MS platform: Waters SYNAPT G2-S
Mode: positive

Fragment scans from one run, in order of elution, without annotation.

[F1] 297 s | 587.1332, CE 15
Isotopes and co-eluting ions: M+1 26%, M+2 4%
199.035; 8 | 217.043; 7 | 235.055; 16
241.921; 7 | 293.852; 7 | 405.810; 6
411.103; 100 | 411.173; 6 | 412.104; 9
412.112; 7

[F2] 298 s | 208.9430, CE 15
108.043; 33 | 109.066; 29 | 120.952; 83
123.046; 27 | 132.902; 63 | 138.962; 41
147.937; 32 | 149.905; 100 | 166.957; 27
180.092; 44

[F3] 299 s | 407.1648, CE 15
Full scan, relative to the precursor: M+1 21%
123.080; 5 | 153.101; 4 | 210.080; 4
231.135; 100 | 232.138; 16 | 233.153; 4
234.152; 5 | 261.847; 5 | 316.843; 5
407.164; 15

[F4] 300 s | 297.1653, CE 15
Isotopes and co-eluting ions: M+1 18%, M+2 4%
138.985; 61 | 140.142; 100 | 140.916; 61
145.031; 67 | 148.920; 64 | 160.018; 45
166.932; 62 | 175.882; 52 | 191.874; 52
214.920; 61

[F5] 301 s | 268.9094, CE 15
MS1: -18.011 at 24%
104.998; 81 | 149.905; 81 | 160.990; 75
163.040; 100 | 165.976; 71 | 166.933; 92
184.042; 77 | 187.007; 98 | 209.936; 77
217.084; 73

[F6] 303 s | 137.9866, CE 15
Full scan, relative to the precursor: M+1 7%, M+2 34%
100.452; 100 | 127.047; 35 | 134.776; 46

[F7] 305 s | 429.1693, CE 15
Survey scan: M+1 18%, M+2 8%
118.040; 72 | 144.079; 58 | 274.108; 74
304.081; 100 | 306.099; 82 | 312.977; 98
324.766; 62 | 346.270; 92 | 351.813; 78
385.093; 72

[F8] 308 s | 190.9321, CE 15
116.061; 35 | 130.062; 100 | 134.893; 35
155.917; 26 | 170.193; 81 | 177.916; 35

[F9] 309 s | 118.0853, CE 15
118.088; 100

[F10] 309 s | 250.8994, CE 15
110.975; 17 | 132.903; 58 | 134.900; 16
149.906; 100 | 150.905; 22 | 164.050; 23
167.919; 18 | 190.931; 22 | 191.928; 23
193.922; 14

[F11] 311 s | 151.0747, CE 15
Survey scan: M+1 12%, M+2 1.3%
103.054; 11 | 107.050; 17 | 108.057; 31
111.966; 9 | 113.965; 9 | 123.083; 14
151.074; 100

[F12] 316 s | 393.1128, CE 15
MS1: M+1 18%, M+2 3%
165.999; 35 | 170.059; 50 | 215.112; 34
217.080; 41 | 223.899; 31 | 248.060; 32
332.087; 35 | 365.005; 41 | 385.021; 33
393.112; 100

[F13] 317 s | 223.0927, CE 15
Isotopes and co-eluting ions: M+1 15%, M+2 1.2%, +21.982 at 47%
109.971; 35 | 119.050; 33 | 120.953; 32
133.911; 100 | 149.905; 63 | 160.938; 25
167.917; 43 | 175.005; 25 | 177.996; 26
202.980; 27

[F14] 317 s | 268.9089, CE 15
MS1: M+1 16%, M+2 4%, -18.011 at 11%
116.058; 66 | 132.901; 42 | 132.906; 100
152.064; 31 | 166.931; 69 | 182.931; 32
185.098; 34 | 208.005; 66 | 230.042; 46
263.080; 34

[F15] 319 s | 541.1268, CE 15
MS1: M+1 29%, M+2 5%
121.066; 54 | 135.045; 61 | 143.071; 54
170.054; 74 | 178.791; 59 | 273.989; 57
308.036; 55 | 365.100; 98 | 392.406; 100
410.305; 58

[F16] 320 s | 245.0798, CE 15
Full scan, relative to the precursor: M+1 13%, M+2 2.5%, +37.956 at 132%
115.054; 84 | 116.057; 7 | 141.057; 4
142.064; 20 | 143.069; 3 | 150.914; 3
152.008; 2 | 154.065; 3 | 170.059; 100
171.063; 14

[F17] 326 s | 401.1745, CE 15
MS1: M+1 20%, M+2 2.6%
107.084; 24 | 145.064; 39 | 154.071; 34
162.111; 100 | 165.094; 39 | 204.018; 27
294.014; 29 | 344.118; 43 | 357.973; 30
361.117; 26

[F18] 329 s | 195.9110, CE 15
103.051; 28 | 112.060; 20 | 113.965; 34
122.072; 30 | 129.943; 33 | 138.964; 100
142.077; 25 | 152.062; 37 | 154.041; 27
159.116; 22

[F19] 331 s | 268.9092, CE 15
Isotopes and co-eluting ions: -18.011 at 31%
129.069; 42 | 132.904; 58 | 137.058; 100
157.066; 83 | 161.061; 76 | 163.022; 57
167.015; 75 | 177.035; 47 | 181.098; 52
242.078; 51

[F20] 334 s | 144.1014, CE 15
144.101; 100 | 144.114; 33

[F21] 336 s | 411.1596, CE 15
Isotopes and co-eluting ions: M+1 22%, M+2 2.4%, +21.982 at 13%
107.085; 10 | 135.080; 27 | 157.061; 11
195.101; 17 | 235.129; 100 | 235.167; 12
239.017; 14 | 257.190; 11 | 363.152; 11
401.127; 16

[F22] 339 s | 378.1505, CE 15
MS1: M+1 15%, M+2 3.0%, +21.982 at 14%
172.086; 61 | 198.067; 34 | 223.268; 18
243.087; 100 | 244.092; 40 | 263.951; 21
278.799; 17 | 280.794; 18 | 296.079; 23
371.236; 17

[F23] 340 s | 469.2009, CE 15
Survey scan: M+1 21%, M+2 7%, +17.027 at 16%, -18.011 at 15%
111.932; 84 | 156.979; 69 | 199.021; 67
213.113; 93 | 255.090; 80 | 277.138; 69
285.071; 76 | 295.181; 100 | 388.773; 71
469.201; 93

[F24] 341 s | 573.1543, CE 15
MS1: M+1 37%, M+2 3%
189.025; 100 | 202.127; 82 | 237.091; 44
251.175; 55 | 297.972; 50 | 387.868; 92
393.160; 63 | 442.271; 74 | 487.889; 58
502.194; 46

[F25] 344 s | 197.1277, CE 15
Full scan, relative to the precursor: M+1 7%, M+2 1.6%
130.084; 46 | 131.088; 72 | 140.959; 42
150.913; 70 | 151.054; 100 | 155.086; 49
168.178; 56 | 171.797; 74 | 172.009; 37
182.017; 37

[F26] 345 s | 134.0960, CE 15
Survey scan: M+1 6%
105.068; 51 | 105.071; 100

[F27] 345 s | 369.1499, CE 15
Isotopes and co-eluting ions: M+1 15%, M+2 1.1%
121.031; 100 | 175.930; 52 | 179.143; 97
183.999; 52 | 185.114; 60 | 237.061; 54
251.180; 73 | 270.848; 59 | 306.171; 63
369.147; 80

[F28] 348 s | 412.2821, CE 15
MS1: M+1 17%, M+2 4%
115.055; 100 | 116.982; 75 | 136.938; 65
169.097; 60 | 203.963; 66 | 235.162; 85
236.032; 65 | 267.022; 61 | 365.775; 62
395.219; 62

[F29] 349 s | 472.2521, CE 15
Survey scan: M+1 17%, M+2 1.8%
132.988; 81 | 145.028; 100 | 147.042; 78
187.148; 59 | 199.022; 57 | 296.123; 62
297.166; 97 | 300.114; 54 | 331.280; 58
472.251; 75

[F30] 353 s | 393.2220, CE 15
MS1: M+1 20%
131.086; 5 | 140.919; 5 | 177.054; 7
192.958; 6 | 210.967; 6 | 228.021; 6
305.169; 5 | 331.151; 6 | 375.211; 5
393.223; 100

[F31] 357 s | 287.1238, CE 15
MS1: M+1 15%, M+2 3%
115.053; 57 | 120.090; 40 | 137.095; 48
141.070; 37 | 165.089; 90 | 170.044; 34
183.024; 55 | 185.132; 65 | 204.992; 40
287.122; 100

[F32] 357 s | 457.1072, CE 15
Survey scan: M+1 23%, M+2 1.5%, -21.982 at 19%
103.051; 39 | 121.062; 42 | 131.049; 100
168.979; 38 | 280.196; 93 | 281.171; 77
282.145; 46 | 283.124; 42 | 296.003; 32
439.163; 51

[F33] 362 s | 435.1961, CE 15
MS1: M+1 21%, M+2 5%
123.059; 15 | 125.061; 16 | 165.091; 100
179.106; 19 | 199.020; 18 | 213.088; 20
259.129; 35 | 259.169; 19 | 261.147; 24
267.030; 26

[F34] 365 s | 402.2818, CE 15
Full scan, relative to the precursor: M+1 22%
123.040; 54 | 123.044; 78 | 144.089; 70
155.051; 58 | 203.084; 74 | 219.081; 100
225.053; 70 | 249.083; 56 | 306.089; 54
402.281; 74

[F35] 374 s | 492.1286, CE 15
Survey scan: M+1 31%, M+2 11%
114.985; 15 | 299.126; 52 | 301.175; 45
317.172; 31 | 319.118; 15 | 319.185; 100
319.192; 53 | 320.186; 20 | 359.116; 26
475.153; 62

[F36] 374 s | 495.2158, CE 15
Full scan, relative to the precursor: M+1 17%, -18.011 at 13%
149.022; 28 | 178.054; 32 | 319.180; 46
319.189; 81 | 320.190; 100 | 321.104; 24
321.176; 29 | 323.123; 29 | 343.012; 25
418.038; 26

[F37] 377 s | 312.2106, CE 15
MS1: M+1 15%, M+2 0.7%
107.075; 55 | 109.100; 50 | 119.084; 63
123.116; 62 | 129.075; 51 | 133.098; 100
182.108; 53 | 187.109; 53 | 209.107; 50
251.130; 50

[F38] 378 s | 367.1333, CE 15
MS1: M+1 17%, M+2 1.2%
111.082; 64 | 115.054; 70 | 135.043; 69
146.035; 56 | 151.076; 66 | 173.132; 67
199.020; 98 | 203.072; 100 | 224.064; 69
265.093; 56

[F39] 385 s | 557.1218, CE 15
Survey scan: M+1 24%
119.085; 15 | 199.020; 17 | 233.081; 13
243.065; 12 | 270.077; 12 | 381.091; 100
382.091; 15 | 383.090; 12 | 557.115; 14
557.128; 22

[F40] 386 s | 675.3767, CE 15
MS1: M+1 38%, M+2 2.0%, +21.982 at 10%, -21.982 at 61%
135.083; 11 | 177.053; 10 | 195.104; 15
247.064; 16 | 349.988; 10 | 367.134; 10
556.341; 11 | 576.651; 11 | 644.797; 9
675.372; 100

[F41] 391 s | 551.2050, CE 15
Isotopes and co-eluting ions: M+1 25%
357.173; 9 | 359.219; 8 | 374.201; 6
375.175; 38 | 375.182; 13 | 375.210; 16
376.181; 11 | 376.189; 4 | 377.227; 100
378.231; 24

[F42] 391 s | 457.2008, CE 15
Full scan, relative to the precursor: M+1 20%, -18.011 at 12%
119.084; 4 | 169.105; 3 | 281.171; 100
282.174; 14 | 283.186; 66 | 283.221; 4
284.188; 11 | 284.215; 4 | 285.078; 3
457.197; 3

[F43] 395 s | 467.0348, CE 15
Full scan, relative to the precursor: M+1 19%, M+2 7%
387.079; 100 | 388.081; 26 | 389.086; 3
467.035; 37

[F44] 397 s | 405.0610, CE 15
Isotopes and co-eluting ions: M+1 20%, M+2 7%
123.044; 100 | 185.059; 47 | 186.065; 26
203.083; 25 | 219.081; 31 | 231.078; 33
231.135; 36 | 247.074; 29 | 249.090; 37
277.082; 31

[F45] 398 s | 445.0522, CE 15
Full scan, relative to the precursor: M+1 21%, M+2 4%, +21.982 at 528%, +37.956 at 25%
105.032; 36 | 134.047; 29 | 157.099; 34
207.007; 30 | 227.070; 40 | 265.090; 32
271.177; 30 | 335.236; 100 | 407.165; 38
410.266; 30

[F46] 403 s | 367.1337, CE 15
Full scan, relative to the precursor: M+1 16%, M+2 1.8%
124.005; 62 | 169.099; 80 | 177.097; 62
185.011; 87 | 196.962; 100 | 249.044; 62
267.171; 85 | 287.126; 73 | 297.099; 73
359.091; 63

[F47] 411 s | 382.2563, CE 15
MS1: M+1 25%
159.114; 91 | 165.163; 88 | 175.149; 76
233.136; 78 | 243.064; 78 | 287.033; 92
289.030; 69 | 291.049; 73 | 352.048; 69
382.252; 100

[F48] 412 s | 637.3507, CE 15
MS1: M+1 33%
139.056; 29 | 173.044; 27 | 276.138; 36
305.047; 29 | 338.127; 54 | 384.896; 32
461.283; 31 | 461.317; 100 | 470.395; 35
637.348; 63

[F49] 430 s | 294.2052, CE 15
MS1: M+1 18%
119.085; 43 | 131.084; 85 | 137.057; 36
137.096; 44 | 175.079; 100 | 210.879; 33
223.141; 38 | 232.097; 36 | 278.850; 33
285.137; 55

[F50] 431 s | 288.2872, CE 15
106.086; 14 | 113.024; 8 | 121.066; 10
137.058; 15 | 218.095; 14 | 219.118; 8
242.245; 16 | 270.091; 8 | 272.204; 8
288.287; 100

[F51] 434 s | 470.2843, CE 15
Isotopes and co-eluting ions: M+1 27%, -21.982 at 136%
109.099; 16 | 223.083; 10 | 229.093; 9
270.167; 16 | 295.230; 15 | 334.178; 11
341.184; 12 | 370.184; 11 | 429.987; 13
470.282; 100

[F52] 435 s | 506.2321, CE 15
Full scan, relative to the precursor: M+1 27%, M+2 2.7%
105.070; 63 | 111.026; 31 | 171.069; 33
217.036; 42 | 329.174; 33 | 330.205; 50
331.268; 40 | 351.103; 34 | 441.184; 45
506.235; 100

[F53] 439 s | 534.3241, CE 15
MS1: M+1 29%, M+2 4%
138.939; 10 | 198.138; 17 | 266.148; 9
359.214; 19 | 359.292; 10 | 359.826; 9
360.221; 11 | 429.155; 11 | 472.144; 11
534.326; 100

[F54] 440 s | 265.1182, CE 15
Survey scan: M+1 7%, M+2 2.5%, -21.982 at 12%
117.067; 76 | 129.072; 76 | 141.070; 100
166.075; 86 | 192.118; 67 | 194.098; 98
206.114; 84 | 214.175; 92 | 226.248; 79
249.084; 71

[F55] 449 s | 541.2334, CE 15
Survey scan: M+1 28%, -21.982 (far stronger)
212.059; 60 | 332.293; 58 | 350.306; 61
362.317; 94 | 405.111; 65 | 411.146; 73
418.205; 65 | 427.224; 73 | 527.303; 61
541.232; 100

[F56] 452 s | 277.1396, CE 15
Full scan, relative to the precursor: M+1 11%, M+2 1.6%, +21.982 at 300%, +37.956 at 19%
115.055; 22 | 133.031; 43 | 144.087; 28
174.915; 21 | 174.955; 25 | 179.929; 21
190.098; 21 | 201.045; 100 | 208.126; 25
235.167; 20

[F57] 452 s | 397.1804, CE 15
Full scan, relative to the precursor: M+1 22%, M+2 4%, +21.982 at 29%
131.085; 91 | 147.046; 63 | 217.120; 89
240.097; 100 | 276.214; 63 | 281.957; 93
283.253; 74 | 291.121; 67 | 340.356; 63
378.879; 76

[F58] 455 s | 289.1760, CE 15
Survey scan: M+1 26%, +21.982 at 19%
105.072; 44 | 116.061; 52 | 123.043; 38
127.055; 45 | 130.078; 44 | 159.079; 100
190.030; 38 | 200.118; 41 | 209.084; 72
250.048; 39

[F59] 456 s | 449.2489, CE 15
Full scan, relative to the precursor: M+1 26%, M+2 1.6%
119.085; 25 | 193.171; 16 | 196.100; 16
225.114; 20 | 273.107; 21 | 273.172; 17
283.063; 15 | 329.763; 16 | 418.035; 16
449.248; 100

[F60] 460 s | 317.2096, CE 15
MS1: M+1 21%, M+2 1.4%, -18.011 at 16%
119.071; 79 | 149.094; 75 | 153.024; 62
159.048; 71 | 161.133; 94 | 187.019; 65
189.161; 73 | 191.959; 54 | 203.100; 100
243.137; 73

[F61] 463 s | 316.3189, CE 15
106.087; 14 | 134.975; 4 | 137.096; 3
151.004; 4 | 156.868; 5 | 160.111; 3
173.914; 3 | 191.945; 4 | 246.144; 3
316.321; 100

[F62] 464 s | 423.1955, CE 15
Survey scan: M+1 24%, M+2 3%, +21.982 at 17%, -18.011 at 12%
119.086; 41 | 135.080; 64 | 146.095; 45
147.117; 52 | 161.129; 42 | 217.120; 48
218.036; 47 | 371.167; 58 | 395.205; 44
423.193; 100

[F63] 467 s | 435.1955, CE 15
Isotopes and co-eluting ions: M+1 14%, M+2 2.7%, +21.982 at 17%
121.102; 71 | 126.058; 58 | 173.097; 65
194.995; 54 | 201.059; 100 | 292.124; 54
300.903; 68 | 325.177; 66 | 349.165; 59
403.340; 72

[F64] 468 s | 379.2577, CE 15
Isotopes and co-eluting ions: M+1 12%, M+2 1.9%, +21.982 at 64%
110.059; 58 | 115.055; 69 | 164.995; 56
180.070; 88 | 196.073; 91 | 213.166; 100
227.179; 86 | 263.064; 60 | 266.890; 65
364.166; 65

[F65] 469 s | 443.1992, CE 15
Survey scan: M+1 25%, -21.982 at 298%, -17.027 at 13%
154.077; 24 | 165.092; 100 | 201.112; 40
222.907; 35 | 255.979; 25 | 267.167; 40
344.211; 30 | 403.111; 25 | 409.250; 38
443.204; 98

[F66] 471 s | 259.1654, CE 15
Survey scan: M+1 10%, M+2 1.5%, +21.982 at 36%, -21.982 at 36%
151.004; 49 | 154.198; 54 | 163.125; 59
174.023; 54 | 175.062; 100 | 203.079; 54
213.138; 62 | 216.091; 66 | 226.076; 54
237.097; 67

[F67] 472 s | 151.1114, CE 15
113.016; 92 | 125.038; 100

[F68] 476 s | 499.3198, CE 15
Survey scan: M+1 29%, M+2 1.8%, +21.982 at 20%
112.989; 60 | 207.097; 35 | 223.018; 43
289.087; 82 | 294.711; 41 | 323.291; 100
331.092; 37 | 393.967; 38 | 432.193; 44
484.170; 37

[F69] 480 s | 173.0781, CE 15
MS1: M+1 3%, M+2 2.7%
109.075; 100 | 121.099; 43 | 130.065; 34
131.072; 34 | 131.109; 66 | 149.028; 57
158.095; 71

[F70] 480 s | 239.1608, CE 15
141.070; 58 | 143.084; 73 | 153.115; 100
169.079; 58 | 183.111; 69 | 196.113; 100
199.096; 85 | 201.008; 62 | 209.080; 77

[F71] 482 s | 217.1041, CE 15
102.045; 100 | 111.028; 53 | 120.081; 76
127.055; 73 | 128.058; 53 | 128.062; 66
141.067; 56 | 144.084; 55 | 145.062; 46
178.124; 59

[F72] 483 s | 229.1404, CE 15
109.006; 25 | 120.996; 74 | 151.039; 100
152.044; 34 | 181.965; 36

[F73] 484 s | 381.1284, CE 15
140.069; 44 | 175.077; 26 | 183.966; 21
213.091; 46 | 246.185; 21 | 262.158; 21
305.078; 21 | 320.223; 26 | 328.735; 100
339.994; 23

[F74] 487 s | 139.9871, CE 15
105.573; 67 | 109.966; 45 | 116.756; 100
138.285; 45

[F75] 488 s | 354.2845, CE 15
144.815; 100 | 154.809; 67 | 157.026; 56
179.226; 97 | 188.837; 53 | 203.087; 56
211.098; 53 | 235.873; 56 | 281.043; 74
301.075; 81

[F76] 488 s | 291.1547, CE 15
151.124; 100 | 153.056; 33 | 202.158; 40
214.782; 98 | 232.107; 38 | 251.043; 52

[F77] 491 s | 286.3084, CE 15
143.084; 79 | 156.891; 100 | 165.103; 94
169.101; 100 | 183.028; 76 | 215.103; 56
229.115; 56 | 234.179; 56 | 246.123; 82
265.066; 82

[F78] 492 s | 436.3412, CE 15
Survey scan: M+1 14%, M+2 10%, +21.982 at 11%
117.039; 59 | 131.016; 82 | 158.015; 74
206.126; 92 | 217.120; 74 | 289.139; 95
294.232; 87 | 304.856; 100 | 314.797; 79
381.256; 82

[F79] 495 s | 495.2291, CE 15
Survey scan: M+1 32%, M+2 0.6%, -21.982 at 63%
184.884; 44 | 224.898; 31 | 246.875; 42
257.247; 36 | 306.855; 31 | 388.115; 49
417.807; 37 | 420.821; 59 | 495.226; 100
495.235; 64

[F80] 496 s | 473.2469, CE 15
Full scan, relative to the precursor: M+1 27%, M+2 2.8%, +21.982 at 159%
189.049; 100 | 200.858; 67 | 244.884; 59
267.093; 67 | 289.084; 85 | 292.891; 81
310.898; 59 | 353.143; 74 | 359.164; 63
443.276; 70

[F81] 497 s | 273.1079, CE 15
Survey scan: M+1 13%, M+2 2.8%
175.103; 61 | 175.149; 50 | 176.109; 55
180.010; 58 | 195.092; 53 | 203.132; 84
206.120; 50 | 215.098; 74 | 225.126; 100
261.130; 58

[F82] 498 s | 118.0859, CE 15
102.464; 100 | 103.039; 44

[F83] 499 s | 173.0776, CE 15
109.072; 100 | 123.075; 92 | 129.071; 89
133.078; 44 | 173.076; 44

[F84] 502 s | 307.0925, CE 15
115.022; 47 | 121.031; 39 | 150.052; 49
161.994; 51 | 163.033; 100 | 164.117; 63
166.080; 41 | 248.126; 45 | 251.033; 53
274.158; 55

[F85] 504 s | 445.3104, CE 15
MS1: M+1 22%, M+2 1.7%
164.928; 27 | 168.891; 27 | 184.883; 95
207.032; 22 | 245.034; 29 | 262.901; 21
280.224; 29 | 306.886; 30 | 314.850; 22
445.306; 100

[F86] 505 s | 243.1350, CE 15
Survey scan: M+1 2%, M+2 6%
124.089; 95 | 160.949; 100 | 176.981; 91
183.936; 86

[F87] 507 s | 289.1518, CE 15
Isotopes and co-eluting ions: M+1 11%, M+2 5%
121.909; 43 | 150.109; 43 | 201.086; 52
249.029; 100 | 251.046; 51 | 267.061; 64
271.790; 68 | 277.075; 52 | 281.197; 52
285.872; 61

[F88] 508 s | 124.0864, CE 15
104.309; 39 | 119.944; 100 | 124.088; 39

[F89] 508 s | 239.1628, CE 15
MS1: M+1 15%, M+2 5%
101.974; 39 | 114.037; 47 | 156.092; 41
157.087; 29 | 169.101; 100

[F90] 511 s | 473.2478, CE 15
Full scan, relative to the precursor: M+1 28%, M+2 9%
147.013; 71 | 162.944; 94 | 184.886; 74
222.910; 94 | 265.022; 97 | 291.019; 100
316.190; 66 | 329.823; 77 | 416.235; 69
418.262; 91

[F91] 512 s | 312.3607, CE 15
184.887; 18 | 185.096; 22 | 208.959; 16
225.075; 14 | 228.858; 12 | 244.154; 20
253.110; 9 | 267.143; 20 | 271.279; 16
312.358; 100

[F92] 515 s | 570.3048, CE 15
193.123; 92 | 229.745; 68 | 290.691; 100
329.285; 51 | 404.156; 48 | 411.497; 63
428.951; 75 | 480.335; 59 | 570.298; 99
570.313; 93

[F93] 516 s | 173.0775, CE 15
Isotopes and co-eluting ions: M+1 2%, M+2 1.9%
116.051; 27 | 117.058; 100 | 127.053; 73
132.078; 85 | 144.079; 48 | 144.084; 31
149.021; 37

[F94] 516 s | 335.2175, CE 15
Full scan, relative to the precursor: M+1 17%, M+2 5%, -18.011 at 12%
151.007; 27 | 166.080; 25 | 178.991; 26
221.050; 34 | 278.215; 42 | 278.861; 34
285.070; 42 | 296.054; 70 | 333.289; 32
335.218; 100

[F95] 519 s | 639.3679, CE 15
363.171; 11 | 413.690; 11 | 428.043; 17
433.243; 16 | 596.007; 52 | 610.357; 13
613.357; 12 | 615.341; 20 | 615.670; 15
639.369; 100

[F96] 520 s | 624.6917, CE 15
336.128; 4 | 430.149; 5 | 452.230; 5
486.244; 4 | 507.301; 4 | 542.961; 4
580.662; 5 | 603.325; 4 | 615.001; 5
624.694; 100

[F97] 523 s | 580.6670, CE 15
242.849; 13 | 269.212; 21 | 312.876; 10
340.122; 9 | 361.036; 16 | 420.770; 10
536.640; 13 | 537.978; 13 | 571.979; 16
580.666; 100

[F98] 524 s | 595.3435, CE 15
160.952; 13 | 200.867; 8 | 207.028; 8
324.003; 11 | 400.186; 15 | 403.752; 12
419.215; 8 | 462.770; 10 | 551.990; 10
595.341; 100

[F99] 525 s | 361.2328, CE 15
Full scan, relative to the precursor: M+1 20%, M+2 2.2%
105.000; 100 | 111.005; 29 | 184.140; 15
268.296; 15 | 286.834; 27 | 304.850; 17
316.228; 25 | 326.835; 20 | 361.237; 54

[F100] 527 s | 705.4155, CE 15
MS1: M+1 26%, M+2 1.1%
188.155; 3 | 337.962; 4 | 367.943; 3
414.955; 2 | 439.028; 2 | 581.805; 2
653.836; 3 | 660.973; 3 | 705.406; 38
705.417; 100
